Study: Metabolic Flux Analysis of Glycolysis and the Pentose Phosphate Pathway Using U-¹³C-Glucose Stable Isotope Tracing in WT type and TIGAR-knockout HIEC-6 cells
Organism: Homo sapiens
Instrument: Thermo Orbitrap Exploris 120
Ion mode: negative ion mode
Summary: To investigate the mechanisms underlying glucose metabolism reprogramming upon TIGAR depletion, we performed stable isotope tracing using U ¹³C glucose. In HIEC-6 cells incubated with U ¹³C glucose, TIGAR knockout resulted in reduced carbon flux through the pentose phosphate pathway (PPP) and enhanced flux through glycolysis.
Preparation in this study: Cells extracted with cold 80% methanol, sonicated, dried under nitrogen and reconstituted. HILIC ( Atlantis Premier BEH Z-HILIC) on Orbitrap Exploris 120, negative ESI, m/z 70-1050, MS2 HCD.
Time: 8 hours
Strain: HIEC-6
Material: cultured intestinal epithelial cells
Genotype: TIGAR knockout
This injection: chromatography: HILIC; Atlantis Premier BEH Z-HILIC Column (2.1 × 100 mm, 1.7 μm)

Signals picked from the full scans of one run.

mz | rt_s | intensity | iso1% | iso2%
293.0316 | 182 | 1.3e6 | 11 | -
208.9659 | 182 | 7.9e5 | - | -
268.9871 | 182 | 6.7e5 | 8 | 38
117.9287 | 182 | 6.6e5 | - | -
170.8332 | 182 | 5.4e5 | - | -
209.1547 | 182 | 4.8e5 | - | -
226.9765 | 182 | 3.4e5 | - | -
253.1445 | 182 | 2.2e5 | - | -
174.0303 | 182 | 2.2e5 | - | -
160.9355 | 184 | 8.0e5 | - | -
165.8373 | 186 | 4.3e5 | - | -
135.8948 | 186 | 2.9e5 | - | -
117.9287 | 187 | 6.7e5 | - | -
92.9280 | 187 | 1.8e5 | - | -
165.8373 | 187 | 4.7e5 | - | -
163.8403 | 187 | 4.4e5 | - | -
187.8847 | 187 | 3.1e5 | - | -
114.9341 | 187 | 2.6e5 | - | -
189.8818 | 187 | 1.9e5 | - | -
117.9287 | 188 | 5.5e5 | - | -
92.0345 | 188 | 9.5e5 | - | -
211.9292 | 188 | 4.2e5 | - | -
317.9768 | 188 | 2.2e5 | - | -
141.0170 | 189 | 1.8e6 | - | -
236.9713 | 189 | 1.4e6 | 7 | -
191.9838 | 189 | 6.0e5 | - | -
190.9860 | 189 | 2.4e5 | - | -
168.8362 | 189 | 4.7e5 | - | -
201.0255 | 190 | 6.4e5 | - | -
159.9392 | 190 | 3.7e5 | - | -
187.8848 | 190 | 1.9e5 | - | -
170.8332 | 190 | 6.7e5 | - | -
172.8302 | 190 | 3.5e5 | - | -
199.0724 | 190 | 3.3e5 | 11 | -
114.9341 | 190 | 2.6e5 | - | -
116.0718 | 190 | 7.7e5 | - | -
160.9355 | 191 | 7.1e5 | - | -
196.0590 | 191 | 1.8e5 | - | -
92.0345 | 191 | 9.6e5 | - | -
159.9392 | 191 | 4.1e5 | - | -
266.9714 | 192 | 4.2e5 | - | -
291.0159 | 192 | 6.9e5 | 10 | 11
346.0580 | 192 | 5.6e5 | 13 | 21
196.0591 | 192 | 2.7e5 | 9 | -
322.0136 | 192 | 5.3e5 | 9 | 37
206.9503 | 192 | 3.0e5 | - | -
246.9211 | 192 | 2.2e5 | - | -
119.0350 | 192 | 1.7e5 | - | -
249.0053 | 193 | 2.8e5 | 8 | 15
190.9860 | 193 | 2.5e5 | - | -
290.0180 | 193 | 2.2e5 | 14 | 39
229.9968 | 193 | 1.7e5 | - | -
141.0169 | 193 | 1.6e6 | - | -
117.9287 | 193 | 5.5e5 | - | -
114.9341 | 193 | 2.6e5 | - | -
201.0255 | 193 | 6.9e5 | 16 | -
236.9768 | 193 | 3.7e5 | - | -
238.9688 | 193 | 2.2e5 | - | -
191.9838 | 193 | 6.7e5 | - | -
217.0030 | 194 | 1.3e6 | 8 | -
218.9583 | 194 | 2.2e5 | 6 | -
180.0665 | 194 | 2.1e5 | - | -
168.8364 | 194 | 4.8e5 | - | -
117.9287 | 195 | 6.0e5 | - | -
304.9790 | 195 | 2.3e5 | - | -
236.9528 | 195 | 2.0e5 | - | -
160.9355 | 195 | 6.2e5 | - | -
181.0698 | 196 | 1.6e6 | - | -
187.0918 | 196 | 1.1e6 | - | -
189.0405 | 196 | 2.3e5 | - | -
206.0492 | 196 | 2.8e5 | - | -
176.8953 | 196 | 2.1e5 | - | -
100.9336 | 196 | 4.9e5 | - | -
307.1122 | 196 | 4.5e5 | - | -
379.0081 | 196 | 3.9e5 | - | -
313.9336 | 196 | 2.8e5 | - | -
378.0104 | 196 | 2.7e5 | - | -
229.1346 | 196 | 2.5e5 | - | -
332.9820 | 196 | 2.1e5 | - | -
312.9316 | 196 | 2.1e5 | - | -
357.0263 | 196 | 8.3e5 | 17 | -
160.9355 | 196 | 5.7e5 | - | -
195.9058 | 196 | 5.7e5 | - | -
239.0596 | 196 | 2.6e5 | - | -
589.0933 | 196 | 2.2e5 | 31 | -
116.0717 | 197 | 6.3e5 | - | -
297.0053 | 197 | 2.5e5 | - | -
118.9269 | 197 | 2.5e5 | - | -
417.0602 | 197 | 1.2e6 | - | -
117.9287 | 197 | 8.9e5 | - | -
478.0792 | 197 | 7.5e5 | 22 | -
296.0075 | 197 | 7.4e5 | 14 | 39
621.1138 | 197 | 7.1e5 | 32 | -
93.0346 | 197 | 6.7e5 | 9 | -
114.9341 | 197 | 3.7e5 | - | -
315.9305 | 197 | 3.0e5 | 16 | -
418.0569 | 197 | 2.8e5 | - | -
637.0883 | 197 | 1.7e5 | 41 | -
238.0252 | 197 | 1.2e6 | - | -
119.0503 | 197 | 1.1e6 | 9 | -
202.0485 | 197 | 1.0e6 | 11 | -
249.9813 | 197 | 9.7e5 | 9 | -
405.1044 | 197 | 9.2e5 | 22 | -
100.9336 | 197 | 7.8e5 | - | -
421.0783 | 197 | 6.8e5 | 18 | 8
240.0223 | 197 | 4.4e5 | 11 | -
620.1160 | 197 | 3.7e5 | - | -
802.1891 | 197 | 3.7e5 | 43 | 18
115.9207 | 197 | 3.5e5 | - | -
238.9128 | 197 | 3.1e5 | - | -
476.0164 | 197 | 3.0e5 | 16 | 30
801.1902 | 197 | 3.0e5 | - | -
201.0710 | 197 | 2.8e5 | - | -
218.9916 | 197 | 2.7e5 | 18 | -
236.0020 | 197 | 2.7e5 | - | -
657.0906 | 197 | 2.4e5 | 54 | 47
316.8900 | 197 | 2.3e5 | 23 | -
72.0091 | 197 | 2.1e5 | - | -
181.0638 | 197 | 1.9e5 | - | -
262.0697 | 197 | 9.3e5 | - | -
146.0459 | 197 | 4.7e5 | 13 | 16
598.1342 | 197 | 4.7e5 | - | -
419.0553 | 197 | 4.2e5 | - | -
136.0768 | 197 | 2.7e5 | - | -
453.0369 | 197 | 2.7e5 | - | -
586.1783 | 197 | 2.4e5 | 41 | -
643.0962 | 197 | 2.4e5 | - | -
655.0516 | 197 | 1.8e5 | 67 | 40
146.9660 | 197 | 1.7e5 | - | -
203.0866 | 198 | 5.2e5 | - | -
356.0285 | 198 | 4.6e5 | 12 | 46
85.0043 | 198 | 3.8e5 | - | -
368.1658 | 198 | 3.6e5 | 14 | -
500.0608 | 198 | 2.6e5 | 16 | -
338.0559 | 198 | 1.8e5 | - | -
313.0136 | 198 | 5.0e5 | 15 | 36
291.0656 | 198 | 3.8e5 | - | -
102.0197 | 198 | 2.9e5 | - | -
74.0247 | 198 | 2.0e5 | - | -
306.9934 | 198 | 1.6e5 | - | -
130.0874 | 198 | 6.8e5 | - | -
217.0484 | 199 | 5.8e5 | 8 | 34
186.0885 | 199 | 3.8e5 | - | -
213.0883 | 199 | 3.3e5 | - | -
284.0517 | 199 | 2.9e5 | 12 | -
382.1734 | 199 | 2.4e5 | - | -
377.1567 | 199 | 1.5e6 | 7 | -
181.0718 | 199 | 1.4e6 | 8 | -
225.0656 | 199 | 7.5e5 | - | -
382.1805 | 199 | 6.5e5 | - | -
117.9287 | 199 | 6.5e5 | - | -
376.1603 | 199 | 3.9e5 | - | -
371.1366 | 199 | 2.0e5 | 18 | -
191.9838 | 199 | 5.9e5 | - | -
287.0172 | 199 | 4.9e5 | 12 | -
160.9360 | 200 | 4.6e5 | - | -
217.0030 | 200 | 1.1e6 | - | -
117.9287 | 200 | 6.3e5 | - | -
116.0717 | 200 | 4.5e5 | - | -
170.8332 | 201 | 5.0e5 | - | -
168.8362 | 201 | 3.2e5 | - | -
317.9768 | 201 | 1.9e5 | - | -
141.0170 | 201 | 1.7e6 | 6 | -
191.9838 | 201 | 6.1e5 | 8 | -
160.9355 | 201 | 4.2e5 | - | -
221.0529 | 202 | 1.6e6 | - | -
215.0328 | 202 | 5.8e5 | - | -
116.0717 | 202 | 4.3e5 | - | -
141.0169 | 203 | 1.6e6 | - | -
105.0378 | 203 | 2.7e5 | - | -
190.9860 | 203 | 2.4e5 | - | -
78.9188 | 203 | 2.3e5 | - | -
195.0436 | 203 | 2.1e5 | - | -
121.0295 | 203 | 2.0e5 | - | -
80.9168 | 203 | 1.9e5 | - | -
185.0762 | 203 | 5.1e5 | - | -
118.0412 | 203 | 4.9e5 | - | -
92.0345 | 203 | 1.7e6 | - | -
379.1456 | 203 | 1.5e6 | - | -
373.1254 | 203 | 1.5e6 | 9 | -
285.0015 | 203 | 1.4e6 | 10 | -
278.9814 | 203 | 5.7e5 | - | -
378.1493 | 203 | 4.3e5 | - | -
372.1290 | 203 | 3.7e5 | - | -
367.1053 | 203 | 3.4e5 | - | -
179.0561 | 203 | 2.4e5 | - | -
113.0245 | 203 | 2.2e5 | - | -
248.9803 | 203 | 2.2e5 | - | -
177.9594 | 203 | 2.1e5 | - | -
89.0429 | 203 | 3.5e5 | - | -
105.0378 | 203 | 3.5e5 | - | -
74.0239 | 204 | 8.6e5 | - | -
211.9292 | 204 | 3.8e5 | - | -
123.0484 | 204 | 3.2e5 | - | -
308.9376 | 204 | 3.0e5 | - | -
71.0139 | 204 | 3.0e5 | - | -
287.9379 | 204 | 2.5e5 | - | -
187.8848 | 204 | 2.4e5 | - | -
174.8291 | 204 | 6.4e5 | - | -
199.8049 | 204 | 9.7e5 | - | -
153.8686 | 204 | 9.2e5 | - | -
258.1095 | 204 | 8.6e5 | - | -
138.8901 | 204 | 8.0e5 | - | -
155.8656 | 204 | 7.1e5 | - | -
240.0513 | 204 | 4.5e5 | - | -
268.8010 | 204 | 2.6e5 | - | -
174.8271 | 204 | 2.3e5 | - | -
118.8997 | 204 | 2.2e5 | - | -
128.8715 | 204 | 1.9e5 | - | -
208.8453 | 204 | 1.9e5 | - | -
217.8539 | 204 | 1.8e5 | - | -
201.8020 | 204 | 1.7e5 | - | -
379.1455 | 204 | 1.4e6 | - | -
201.0709 | 204 | 1.4e6 | - | -
373.1254 | 204 | 1.3e6 | - | -
220.0496 | 204 | 1.2e6 | - | -
170.8295 | 204 | 1.1e6 | - | -
99.9257 | 204 | 1.0e6 | - | -
216.8538 | 204 | 5.9e5 | - | -
222.0466 | 204 | 5.7e5 | - | -
283.0298 | 204 | 5.6e5 | - | -
144.8697 | 204 | 5.2e5 | - | -
195.0435 | 204 | 5.1e5 | - | -
178.8588 | 204 | 4.8e5 | - | -
180.8595 | 204 | 4.4e5 | - | -
227.9605 | 204 | 3.2e5 | - | -
167.0657 | 204 | 1.8e5 | - | -
176.8592 | 204 | 1.7e5 | - | -
160.8420 | 205 | 1.3e6 | - | -
195.9761 | 205 | 3.6e5 | - | -
694.0011 | 205 | 2.4e5 | - | -
837.0063 | 205 | 2.2e5 | - | -
137.8918 | 206 | 6.3e5 | - | -
140.9759 | 206 | 4.9e5 | - | -
142.9729 | 206 | 4.7e5 | - | -
838.0055 | 206 | 4.0e5 | - | -
100.9259 | 206 | 3.9e5 | - | -
87.9726 | 206 | 2.6e5 | - | -
696.6636 | 206 | 2.0e5 | - | -
129.0324 | 207 | 3.5e5 | - | -
84.0455 | 207 | 2.8e5 | - | -
72.9431 | 207 | 2.1e5 | - | -
946.0095 | 207 | 1.9e5 | - | -
82.0298 | 207 | 1.7e5 | - | -
836.0090 | 207 | 2.6e5 | - | -
874.0076 | 207 | 2.1e5 | - | -
130.0396 | 207 | 6.7e5 | - | -
836.6746 | 207 | 1.7e5 | - | -
193.9791 | 207 | 2.7e5 | - | -
695.3323 | 207 | 2.2e5 | - | -
101.9242 | 207 | 1.9e5 | - | -
218.1034 | 207 | 1.9e5 | - | -
197.9732 | 208 | 2.4e5 | - | -
120.0316 | 208 | 2.3e5 | - | -
730.0027 | 208 | 1.9e5 | - | -
837.3403 | 208 | 2.9e5 | - | -
227.9605 | 208 | 2.1e5 | - | -
136.8631 | 208 | 2.0e5 | - | -
96.9696 | 209 | 6.5e5 | - | -
132.8679 | 209 | 6.2e5 | - | -
117.0194 | 209 | 2.0e5 | - | -
137.8918 | 209 | 1.4e6 | - | -
165.8325 | 209 | 2.8e5 | - | -
838.5054 | 209 | 2.4e5 | 81 | -
197.9579 | 209 | 2.1e5 | - | -
217.8538 | 209 | 1.9e5 | - | -
217.0829 | 209 | 2.6e5 | - | -
695.9983 | 209 | 2.5e5 | - | -
162.8391 | 209 | 9.3e5 | - | -
100.9259 | 209 | 6.5e5 | - | -
82.9541 | 209 | 4.5e5 | - | -
134.8648 | 209 | 3.2e5 | - | -
839.3366 | 209 | 2.9e5 | - | -
202.0822 | 209 | 2.3e5 | - | -
134.8662 | 209 | 2.2e5 | - | -
201.8020 | 209 | 1.7e5 | - | -
160.9374 | 209 | 1.7e5 | - | -
88.0404 | 210 | 2.2e5 | - | -
176.8591 | 210 | 2.2e5 | - | -
693.3355 | 210 | 1.8e5 | - | -
97.9313 | 210 | 3.4e5 | - | -
163.8355 | 210 | 2.9e5 | - | -
89.9697 | 210 | 1.9e5 | - | -
128.8922 | 210 | 1.3e6 | - | -
80.9652 | 210 | 4.3e5 | - | -
697.3296 | 210 | 2.2e5 | - | -
325.0267 | 210 | 7.7e5 | - | -
319.0065 | 210 | 4.3e5 | - | -
840.0025 | 211 | 2.8e5 | - | -
131.8900 | 211 | 1.9e5 | - | -
216.9648 | 211 | 1.7e5 | - | -
78.9590 | 211 | 7.4e5 | - | -
283.0299 | 211 | 5.9e5 | - | -
182.8616 | 211 | 4.7e5 | - | -
165.8327 | 211 | 4.3e5 | - | -
176.8591 | 211 | 4.0e5 | - | -
838.0059 | 211 | 3.1e5 | - | -
180.8558 | 211 | 2.8e5 | - | -
94.9251 | 211 | 1.6e6 | - | -
180.8595 | 211 | 1.1e6 | - | -
198.9543 | 211 | 6.3e5 | - | -
166.9838 | 211 | 2.4e5 | - | -
372.1291 | 211 | 1.7e5 | - | -
289.0499 | 212 | 9.5e5 | - | -
116.0353 | 212 | 7.0e5 | - | -
114.9493 | 212 | 6.8e5 | - | -
146.8668 | 212 | 5.8e5 | - | -
276.9316 | 212 | 5.5e5 | - | -
148.0526 | 212 | 4.3e5 | - | -
327.0237 | 212 | 3.5e5 | - | -
179.8570 | 212 | 2.8e5 | - | -
271.0394 | 212 | 2.6e5 | - | -
324.0303 | 212 | 2.4e5 | - | -
156.9446 | 212 | 2.3e5 | - | -
129.8930 | 212 | 1.9e5 | - | -
146.0459 | 212 | 1.4e6 | - | -
165.8419 | 212 | 5.7e5 | - | -
74.0247 | 212 | 5.6e5 | - | -
96.9221 | 212 | 4.4e5 | - | -
179.8601 | 212 | 4.0e5 | - | -
114.9341 | 212 | 2.8e5 | - | -
164.0718 | 212 | 2.5e5 | - | -
127.8736 | 212 | 2.4e5 | - | -
203.0741 | 212 | 2.3e5 | - | -
367.0272 | 212 | 2.3e5 | - | -
98.0247 | 212 | 2.2e5 | - | -
202.0743 | 212 | 2.1e5 | - | -
184.8586 | 212 | 2.0e5 | - | -
373.1254 | 212 | 5.2e5 | - | -
379.1456 | 212 | 4.9e5 | - | -
238.9128 | 212 | 3.8e5 | - | -
258.9211 | 212 | 2.5e5 | - | -
174.8280 | 212 | 1.9e5 | - | -
130.8892 | 212 | 1.3e6 | - | -
170.8322 | 212 | 7.8e5 | - | -
174.8609 | 212 | 7.0e5 | - | -
177.8599 | 212 | 6.9e5 | - | -
159.9393 | 212 | 5.9e5 | - | -
203.0822 | 212 | 4.5e5 | - | -
232.9247 | 212 | 2.3e5 | - | -
192.9113 | 212 | 2.2e5 | - | -
170.8293 | 213 | 1.8e6 | - | -
153.8686 | 213 | 9.6e5 | - | -
96.9696 | 213 | 9.3e5 | - | -
195.9058 | 213 | 5.0e5 | - | -
176.8593 | 213 | 4.5e5 | - | -
182.8565 | 213 | 4.0e5 | - | -
117.9287 | 213 | 3.6e5 | - | -
127.8736 | 213 | 2.9e5 | - | -
148.8638 | 213 | 2.3e5 | - | -
155.9111 | 213 | 2.2e5 | - | -
181.8572 | 213 | 2.1e5 | - | -
130.0874 | 213 | 1.1e6 | - | -
178.8588 | 213 | 7.6e5 | - | -
165.8335 | 213 | 5.0e5 | - | -
160.9356 | 213 | 5.0e5 | - | -
278.9813 | 213 | 3.6e5 | - | -
134.8913 | 213 | 7.7e5 | - | -
285.0015 | 213 | 7.6e5 | - | -
165.8326 | 213 | 5.9e5 | - | -
240.0513 | 213 | 5.3e5 | - | -
270.7979 | 213 | 4.5e5 | - | -
85.0043 | 213 | 4.2e5 | - | -
174.8290 | 213 | 3.6e5 | - | -
266.8039 | 213 | 3.1e5 | - | -
320.0624 | 213 | 3.0e5 | - | -
150.8867 | 213 | 2.9e5 | - | -
218.8521 | 213 | 2.5e5 | - | -
152.8837 | 213 | 2.1e5 | - | -
118.8997 | 213 | 2.1e5 | - | -
212.8394 | 213 | 2.0e5 | - | -
114.0561 | 213 | 1.9e5 | - | -
217.8539 | 213 | 1.5e6 | - | -
268.8009 | 213 | 5.5e5 | - | -
210.8423 | 213 | 3.5e5 | - | -
230.8010 | 213 | 3.4e5 | - | -
210.9314 | 213 | 2.7e5 | - | -
272.8833 | 213 | 2.3e5 | - | -
272.7950 | 213 | 1.8e5 | - | -
284.7749 | 213 | 1.8e5 | - | -
606.8724 | 213 | 1.7e5 | - | -
170.8333 | 214 | 1.0e6 | - | -
302.0518 | 214 | 7.0e5 | - | -
172.8301 | 214 | 6.4e5 | - | -
214.8593 | 214 | 5.4e5 | - | -
199.8510 | 214 | 3.0e5 | - | -
208.8452 | 214 | 2.9e5 | - | -
280.7849 | 214 | 2.6e5 | - | -
157.9082 | 214 | 2.2e5 | - | -
128.8715 | 214 | 1.7e5 | - | -
257.8192 | 214 | 1.7e5 | - | -
233.7998 | 214 | 3.9e5 | - | -
277.7852 | 214 | 3.2e5 | - | -
274.7863 | 214 | 2.5e5 | - | -
278.7842 | 214 | 2.2e5 | - | -
233.8031 | 214 | 1.7e5 | - | -
114.9198 | 214 | 1.7e5 | - | -
89.0244 | 214 | 9.7e5 | - | -
116.0717 | 214 | 7.5e5 | - | -
236.7994 | 214 | 6.5e5 | - | -
